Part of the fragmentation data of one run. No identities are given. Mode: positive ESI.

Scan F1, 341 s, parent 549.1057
549.108; 1000
115.962; 72
150.061; 52
157.017; 45
411.097; 44
519.006; 40
262.993; 35
365.199; 35
123.046; 34
449.025; 33

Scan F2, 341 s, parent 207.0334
191.002; 1000
207.033; 508
162.969; 223
119.000; 132
189.098; 91
192.000; 91
139.000; 87
180.980; 82
189.019; 75
142.957; 71

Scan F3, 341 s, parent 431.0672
344.978; 1000
415.038; 756
355.065; 344
91.057; 306
345.973; 246
296.921; 240
346.978; 235
416.044; 215
356.076; 208
326.964; 204

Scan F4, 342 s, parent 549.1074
549.107; 1000
139.006; 29
547.302; 24
117.961; 20
176.020; 18
189.048; 18
547.062; 17
431.197; 17
209.116; 16
115.962; 15

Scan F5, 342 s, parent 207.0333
191.002; 1000
207.033; 448
162.974; 172
193.005; 128
151.026; 110
133.012; 107
75.025; 105
164.986; 80
164.952; 68
143.083; 67

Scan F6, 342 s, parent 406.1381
223.065; 1000
225.043; 770
207.032; 569
191.001; 317
167.053; 200
209.018; 200
299.065; 200
149.043; 196
281.053; 186
224.066; 145

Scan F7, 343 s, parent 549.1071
549.108; 1000
547.060; 60
277.177; 55
85.064; 55
463.311; 52
115.961; 52
139.005; 51
123.041; 42
447.067; 39
307.106; 38

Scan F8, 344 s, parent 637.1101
637.108; 1000
321.233; 28
97.065; 22
165.099; 22
157.027; 20
389.224; 20
635.416; 20
207.040; 19
153.054; 18
199.097; 18

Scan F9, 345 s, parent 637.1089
637.110; 1000
147.063; 36
268.982; 34
552.151; 30
465.926; 28
581.098; 27
634.392; 27
208.034; 26
407.184; 26
428.078; 26

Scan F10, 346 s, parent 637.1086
637.105; 1000
445.075; 53
509.314; 42
575.148; 39
341.196; 38
371.189; 38
397.259; 34
411.095; 33
179.064; 32
330.969; 31

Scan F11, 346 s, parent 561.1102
561.113; 1000
209.035; 54
225.045; 47
223.060; 44
282.050; 44
301.065; 35
447.154; 35
104.110; 33
226.064; 33
321.246; 32

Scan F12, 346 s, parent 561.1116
561.110; 1000
225.044; 26
223.066; 25
299.060; 17
224.066; 14
227.041; 13
301.061; 12
283.059; 11
281.053; 11
115.075; 9

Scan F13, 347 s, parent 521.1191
223.065; 1000
225.044; 894
299.063; 645
207.032; 629
281.050; 288
191.002; 218
209.013; 203
208.034; 180
226.043; 177
224.066; 163

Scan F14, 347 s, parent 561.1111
561.111; 1000
224.068; 47
223.062; 29
227.047; 20
229.013; 19
207.033; 18
225.062; 15
255.121; 14
299.060; 11
447.087; 11

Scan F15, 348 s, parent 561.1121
561.113; 1000
559.272; 98
445.067; 72
123.082; 68
559.309; 67
123.042; 60
195.105; 55
357.158; 53
129.055; 52
413.194; 47

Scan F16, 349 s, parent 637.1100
637.109; 1000
139.008; 55
329.155; 34
195.098; 30
339.150; 30
166.062; 30
239.092; 30
179.065; 27
275.095; 26
213.236; 26

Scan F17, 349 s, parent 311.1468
225.042; 1000
191.001; 693
207.034; 581
209.012; 459
227.024; 221
248.990; 174
97.101; 145
133.016; 145
191.070; 138
137.059; 114

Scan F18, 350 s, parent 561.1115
561.108; 1000
299.063; 46
446.071; 24
282.276; 21
225.060; 19
213.043; 19
137.068; 18
123.040; 18
522.092; 17
121.100; 15

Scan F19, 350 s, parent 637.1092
637.111; 1000
108.087; 99
349.192; 83
175.029; 75
185.075; 73
166.999; 70
195.099; 68
233.163; 65
386.214; 65
85.928; 64

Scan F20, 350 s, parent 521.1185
223.065; 1000
299.063; 657
225.046; 505
207.033; 402
300.061; 241
191.001; 240
281.052; 233
224.066; 196
265.019; 139
209.009; 117

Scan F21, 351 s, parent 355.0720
355.073; 1000
267.001; 482
285.011; 369
265.112; 197
91.056; 194
269.980; 170
286.008; 170
353.150; 162
77.006; 159
353.202; 159

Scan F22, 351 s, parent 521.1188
223.065; 1000
225.046; 855
207.033; 791
299.061; 712
191.004; 372
226.043; 245
281.050; 206
224.063; 184
301.062; 148
123.046; 112

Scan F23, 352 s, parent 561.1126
561.113; 1000
227.050; 37
179.104; 34
123.044; 33
263.119; 31
301.060; 31
445.069; 31
299.089; 28
363.658; 27
117.060; 26

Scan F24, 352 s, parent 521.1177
223.064; 1000
299.063; 676
207.036; 668
225.047; 441
281.050; 367
427.068; 355
519.246; 328
282.056; 316
267.005; 285
123.044; 215

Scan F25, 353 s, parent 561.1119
561.112; 1000
225.059; 10
446.069; 8
139.004; 8
197.080; 8
281.137; 8
357.069; 8
299.065; 7
303.058; 7
223.098; 7

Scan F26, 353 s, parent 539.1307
299.063; 1000
223.064; 721
355.069; 681
281.052; 424
207.033; 329
225.044; 287
356.074; 272
300.064; 241
357.069; 200
224.063; 171

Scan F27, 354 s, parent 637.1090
637.110; 1000
635.285; 37
412.103; 33
124.993; 31
123.040; 30
427.059; 28
471.233; 26
188.969; 25
288.912; 25
267.140; 24

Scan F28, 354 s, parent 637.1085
637.111; 1000
115.074; 23
183.061; 16
373.123; 15
634.391; 15
337.058; 14
424.252; 14
433.069; 14
121.062; 13
157.085; 13

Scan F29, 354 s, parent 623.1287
623.128; 1000
246.922; 267
621.335; 200
125.993; 185
477.989; 178
267.942; 170
245.943; 142
295.153; 140
270.978; 123
250.907; 120

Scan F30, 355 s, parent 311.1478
191.004; 1000
225.042; 964
207.034; 831
209.014; 552
311.147; 477
309.132; 245
179.097; 177
243.141; 177
165.087; 170
185.086; 170

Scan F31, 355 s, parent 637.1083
637.112; 1000
635.408; 146
165.092; 129
123.041; 114
198.044; 97
449.036; 97
109.068; 92
133.101; 86
176.121; 82
184.078; 82

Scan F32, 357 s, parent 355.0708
355.072; 1000
285.014; 459
91.058; 433
267.003; 328
286.014; 272
268.987; 216
250.968; 179
287.006; 164
178.965; 149
268.005; 141

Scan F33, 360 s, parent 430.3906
311.296; 1000
430.396; 647
344.979; 216
415.037; 185
312.299; 152
355.074; 99
356.077; 92
326.969; 83
416.029; 70
91.058; 63

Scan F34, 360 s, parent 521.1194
223.064; 1000
225.045; 553
207.033; 494
299.063; 452
415.040; 385
326.966; 234
416.040; 230
191.001; 215
281.053; 166
224.065; 145

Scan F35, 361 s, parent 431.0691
311.297; 1000
344.977; 526
326.965; 202
312.299; 183
415.040; 143
355.071; 125
123.041; 119
417.027; 119
416.045; 101
345.972; 94

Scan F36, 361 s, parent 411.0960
411.095; 1000
409.215; 23
123.042; 22
253.023; 18
211.138; 16
209.080; 13
215.061; 12
390.081; 12
137.024; 11
198.085; 10

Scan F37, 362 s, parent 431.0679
344.975; 1000
326.964; 505
311.296; 448
415.035; 437
345.979; 239
296.918; 192
346.977; 177
417.031; 170
355.075; 144
416.023; 94

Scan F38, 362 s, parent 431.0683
344.977; 1000
415.036; 617
326.968; 398
311.296; 272
416.038; 243
345.978; 232
91.057; 215
346.974; 187
417.034; 163
327.965; 96

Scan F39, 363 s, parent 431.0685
311.296; 1000
344.978; 933
415.039; 748
326.965; 413
312.297; 295
355.067; 255
416.032; 228
123.081; 188
166.062; 180
328.959; 177

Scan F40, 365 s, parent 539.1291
355.070; 1000
415.034; 651
223.063; 623
285.013; 547
299.062; 542
356.072; 541
267.002; 482
225.043; 388
207.037; 371
250.966; 283

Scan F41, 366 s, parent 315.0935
223.065; 1000
225.043; 570
207.033; 429
299.062; 330
209.014; 210
191.001; 203
224.067; 149
281.050; 124
226.045; 109
208.034; 79

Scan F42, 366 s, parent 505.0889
418.997; 1000
402.966; 485
384.958; 438
400.985; 412
489.062; 320
404.966; 279
386.957; 239
503.363; 235
150.044; 228
385.952; 221

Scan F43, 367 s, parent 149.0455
149.044; 1000
133.014; 966
126.969; 201
134.016; 156
88.950; 102
115.001; 102

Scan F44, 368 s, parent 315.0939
207.032; 1000
225.044; 980
223.065; 860
191.001; 521
299.063; 455
224.064; 308
209.012; 272
208.032; 152
226.045; 130
281.053; 127

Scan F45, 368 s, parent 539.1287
285.009; 1000
266.999; 971
207.033; 965
355.071; 899
225.045; 748
299.063; 619
223.066; 523
250.968; 427
281.052; 377
268.982; 351

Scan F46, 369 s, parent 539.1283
285.011; 1000
355.071; 713
225.044; 687
299.064; 656
267.000; 651
223.065; 544
281.051; 515
207.033; 489
250.968; 443
415.038; 340

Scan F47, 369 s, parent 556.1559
223.064; 1000
299.062; 983
285.010; 724
225.045; 643
355.071; 526
266.999; 518
298.091; 378
297.085; 360
342.019; 333
268.982; 324

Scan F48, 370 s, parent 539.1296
355.071; 1000
223.064; 935
207.033; 921
285.011; 809
299.063; 802
281.052; 504
225.043; 502
266.998; 412
415.034; 361
268.980; 342

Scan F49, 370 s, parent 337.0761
337.075; 1000
167.148; 197
335.223; 150
335.186; 135
177.091; 116
233.194; 105
125.044; 103
299.064; 103
80.029; 88
111.045; 86

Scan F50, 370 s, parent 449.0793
344.976; 1000
415.038; 867
326.966; 434
117.077; 288
417.034; 288
296.917; 279
364.016; 275
359.038; 236
447.289; 236
328.963; 223

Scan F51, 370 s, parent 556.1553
123.041; 1000
299.068; 691
266.998; 661
355.068; 642
285.013; 617
197.081; 494
223.061; 488
286.014; 481
225.031; 451
415.043; 426

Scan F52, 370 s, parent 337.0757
337.076; 1000
335.220; 257
335.185; 194
123.080; 185
251.135; 159
195.053; 145
86.031; 142
267.007; 142
209.076; 124
95.087; 121

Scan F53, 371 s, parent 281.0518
281.055; 1000
265.021; 688
279.117; 474
171.036; 439
279.153; 376
266.995; 364
221.117; 318
165.094; 295
249.986; 289
99.045; 277

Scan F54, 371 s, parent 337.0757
337.076; 1000
299.062; 116
335.226; 107
177.091; 81
264.991; 62
227.133; 60
335.159; 59
209.084; 58
81.034; 54
101.062; 54

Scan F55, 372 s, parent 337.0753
337.076; 1000
335.213; 186
209.131; 170
179.070; 135
335.189; 135
273.118; 126
265.015; 122
181.054; 117
299.057; 117
111.079; 106

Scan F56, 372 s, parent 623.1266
623.127; 1000
621.068; 84
229.925; 83
123.041; 73
245.937; 63
457.989; 58
246.921; 56
313.177; 55
455.994; 52
477.989; 52

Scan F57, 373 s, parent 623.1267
623.122; 1000
228.913; 320
227.929; 283
229.926; 186
290.929; 176
123.044; 169
393.023; 169
164.961; 162
393.966; 153
621.461; 144

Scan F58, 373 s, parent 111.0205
78.999; 1000
77.999; 782
97.010; 609
96.009; 419
89.004; 402
88.002; 369
79.996; 268
107.017; 240
82.996; 229
99.014; 196

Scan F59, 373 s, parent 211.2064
119.088; 1000
135.084; 644
109.101; 589
198.905; 589
98.062; 534
81.069; 507
86.097; 507
168.076; 480
123.084; 466
153.126; 466

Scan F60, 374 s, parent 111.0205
97.010; 1000
88.005; 636
79.996; 301
89.003; 256
87.002; 172
96.009; 170
98.006; 167
79.002; 111
83.998; 88
109.019; 86

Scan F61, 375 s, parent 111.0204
88.004; 1000
97.009; 620
87.006; 589
98.002; 304
83.997; 217
78.998; 152
100.015; 138
96.012; 136
97.029; 122
89.003; 101

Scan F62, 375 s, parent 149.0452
149.044; 1000
133.014; 462
134.012; 104
87.005; 99
128.019; 73
136.963; 73

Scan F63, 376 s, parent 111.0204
88.005; 1000
78.999; 558
100.013; 358
87.003; 226
89.000; 148
93.001; 142
101.011; 139
77.999; 132
98.997; 123
98.001; 119

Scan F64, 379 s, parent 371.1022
355.071; 1000
285.011; 764
267.000; 404
356.071; 321
268.980; 229
91.058; 181
250.968; 180
286.009; 160
299.063; 140
357.069; 138

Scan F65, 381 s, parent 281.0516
281.052; 1000
267.000; 542
265.023; 300
279.125; 262
248.988; 250
205.018; 239
279.161; 212
178.999; 194
207.033; 181
225.045; 165

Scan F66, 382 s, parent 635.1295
635.131; 1000
357.066; 87
113.061; 61
139.007; 59
632.337; 55
301.061; 51
526.250; 48
615.010; 48
305.127; 46
633.336; 46

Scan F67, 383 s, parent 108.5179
87.003; 1000
82.998; 348
96.010; 239
89.012; 206

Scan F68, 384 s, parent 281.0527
281.055; 1000
265.020; 517
248.993; 479
266.996; 450
225.050; 355
210.997; 269
205.016; 252
279.161; 227
209.076; 207
279.120; 207

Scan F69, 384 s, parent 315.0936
223.065; 1000
225.045; 803
207.033; 461
299.062; 397
191.002; 306
224.067; 254
300.063; 155
209.013; 153
226.045; 141
281.051; 120

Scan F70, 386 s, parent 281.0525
281.052; 1000
279.117; 994
207.034; 599
266.999; 599
177.162; 473
279.157; 449
179.000; 443
265.021; 401
110.113; 383
268.995; 377

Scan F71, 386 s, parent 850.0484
808.001; 1000
809.015; 235
675.983; 169
227.932; 103
397.198; 92
123.039; 66
299.930; 66
228.910; 64
543.957; 62
175.988; 60

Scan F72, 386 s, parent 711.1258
711.130; 1000
137.057; 82
177.089; 78
225.060; 72
321.166; 55
171.036; 54
181.086; 53
147.068; 52
329.144; 50
218.037; 49

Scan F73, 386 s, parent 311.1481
209.014; 1000
225.048; 956
191.001; 946
207.034; 635
309.129; 424
123.040; 404
123.081; 291
237.122; 281
157.024; 256
222.119; 217

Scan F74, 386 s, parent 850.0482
808.001; 1000
850.051; 143
675.976; 134
299.930; 129
808.994; 128
239.127; 121
233.075; 117
523.954; 103
807.906; 100
563.959; 95

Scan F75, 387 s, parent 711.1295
711.131; 1000
153.053; 51
123.041; 45
139.006; 45
240.085; 39
247.133; 38
136.046; 36
225.118; 36
346.977; 36
369.154; 36

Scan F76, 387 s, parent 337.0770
335.179; 1000
193.084; 903
299.058; 903
151.079; 764
186.977; 764
207.031; 736
209.076; 736
335.140; 709
279.112; 694
335.219; 639

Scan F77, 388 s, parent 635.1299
635.129; 1000
633.448; 169
123.040; 68
137.063; 65
401.275; 65
97.064; 62
123.081; 61
298.090; 56
411.311; 56
233.108; 51

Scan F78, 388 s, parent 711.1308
711.126; 1000
329.160; 104
709.367; 75
179.075; 68
316.993; 61
207.031; 60
355.155; 60
295.157; 59
355.205; 59
707.370; 57

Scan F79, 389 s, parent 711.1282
711.127; 1000
137.057; 93
209.068; 85
98.072; 68
349.142; 67
698.257; 65
223.138; 63
195.041; 61
335.208; 61
709.460; 60

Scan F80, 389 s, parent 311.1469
191.000; 1000
311.144; 573
299.061; 445
207.033; 337
209.014; 302
225.049; 290
309.169; 269
283.028; 197
253.143; 194
123.043; 188

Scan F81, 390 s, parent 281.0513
248.987; 1000
266.997; 446
267.016; 383
207.032; 374
95.086; 351
279.159; 342
260.026; 333
268.004; 320
279.117; 311
249.991; 288

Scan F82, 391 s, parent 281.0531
281.051; 1000
267.000; 900
248.991; 711
260.031; 537
269.002; 468
95.085; 443
225.046; 418
279.123; 393
100.079; 383
268.005; 363

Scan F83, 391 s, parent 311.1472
225.041; 1000
207.031; 549
299.058; 432
191.001; 362
209.015; 346
137.058; 307
181.084; 300
123.042; 269
309.130; 265
139.078; 237

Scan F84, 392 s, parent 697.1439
697.146; 1000
181.081; 73
123.079; 72
207.041; 60
403.194; 53
123.040; 41
224.068; 40
137.058; 40
405.274; 40
695.106; 39

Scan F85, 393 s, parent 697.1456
697.146; 1000
695.339; 81
251.128; 69
497.278; 52
385.190; 49
197.078; 46
248.992; 45
685.875; 42
345.132; 40
344.167; 40

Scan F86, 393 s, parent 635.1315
635.134; 1000
633.457; 110
283.054; 88
191.003; 43
207.030; 43
281.055; 41
159.076; 39
189.982; 38
191.116; 35
465.227; 34

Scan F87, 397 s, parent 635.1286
635.129; 1000
227.043; 79
137.061; 68
184.036; 49
404.126; 47
123.041; 44
217.048; 44
313.098; 44
108.060; 41
182.982; 41

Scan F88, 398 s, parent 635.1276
635.129; 1000
123.043; 89
633.346; 76
225.039; 64
209.031; 50
633.453; 50
265.141; 47
294.115; 42
187.061; 38
281.053; 38

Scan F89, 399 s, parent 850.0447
807.995; 1000
808.999; 301
675.995; 128
123.082; 126
850.035; 119
563.959; 109
299.254; 105
149.057; 99
300.267; 99
227.924; 98

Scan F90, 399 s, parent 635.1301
635.131; 1000
224.066; 20
633.450; 18
226.050; 17
209.087; 17
123.040; 17
633.353; 16
99.043; 16
301.062; 15
563.321; 14

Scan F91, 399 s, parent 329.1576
329.157; 1000
255.128; 255
231.044; 239
180.083; 209
197.080; 209
269.167; 184
142.026; 155
263.038; 155
123.078; 151
156.978; 151

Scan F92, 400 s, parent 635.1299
635.127; 1000
123.041; 48
329.158; 41
633.350; 34
632.445; 30
431.094; 25
137.132; 24
177.091; 24
137.006; 24
441.255; 23

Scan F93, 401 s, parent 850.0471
807.999; 1000
809.005; 220
675.989; 163
227.926; 153
212.910; 146
299.927; 99
245.938; 98
319.940; 96
165.943; 84
848.408; 81

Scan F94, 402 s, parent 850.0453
808.006; 1000
850.049; 244
675.983; 214
245.936; 169
655.975; 162
311.153; 157
847.401; 155
451.951; 128
808.994; 114
299.261; 100

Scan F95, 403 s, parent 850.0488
808.010; 1000
808.992; 358
299.931; 308
850.038; 303
675.989; 286
227.923; 283
123.044; 236
451.941; 217
228.908; 211
563.973; 164

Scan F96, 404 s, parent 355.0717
355.068; 1000
285.012; 560
266.996; 431
331.300; 420
113.059; 214
313.286; 205
109.101; 196
193.083; 178
111.119; 145
183.065; 145

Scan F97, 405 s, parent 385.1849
207.034; 1000
225.043; 982
191.001; 945
223.065; 608
209.012; 347
149.044; 257
299.063; 236
281.053; 208
133.012; 191
227.023; 166

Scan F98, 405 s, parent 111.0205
88.005; 1000
97.009; 421
78.999; 370
89.003; 346
87.004; 290
98.003; 262
106.016; 227
83.997; 148
100.015; 100
96.008; 88

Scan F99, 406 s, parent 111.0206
88.005; 1000
97.010; 812
78.999; 500
87.004; 401
98.006; 299
106.015; 215
89.003; 200
96.009; 156
100.013; 142
109.017; 130

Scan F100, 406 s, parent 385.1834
225.043; 1000
207.032; 695
191.001; 533
223.063; 483
299.060; 306
123.041; 239
209.012; 153
167.058; 141
281.050; 137
227.024; 131

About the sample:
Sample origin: Paraeggerthella hongkongensis
MS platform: maXis
Preparation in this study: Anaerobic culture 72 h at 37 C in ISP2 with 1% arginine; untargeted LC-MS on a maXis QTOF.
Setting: anaerobic, 37 C
Medium: ISP2 with 1% arginine
Time: 72 h
Strain: RC22A
Method: maXis
Title: UCSF E lenta cultures of 30 isolates
Accession: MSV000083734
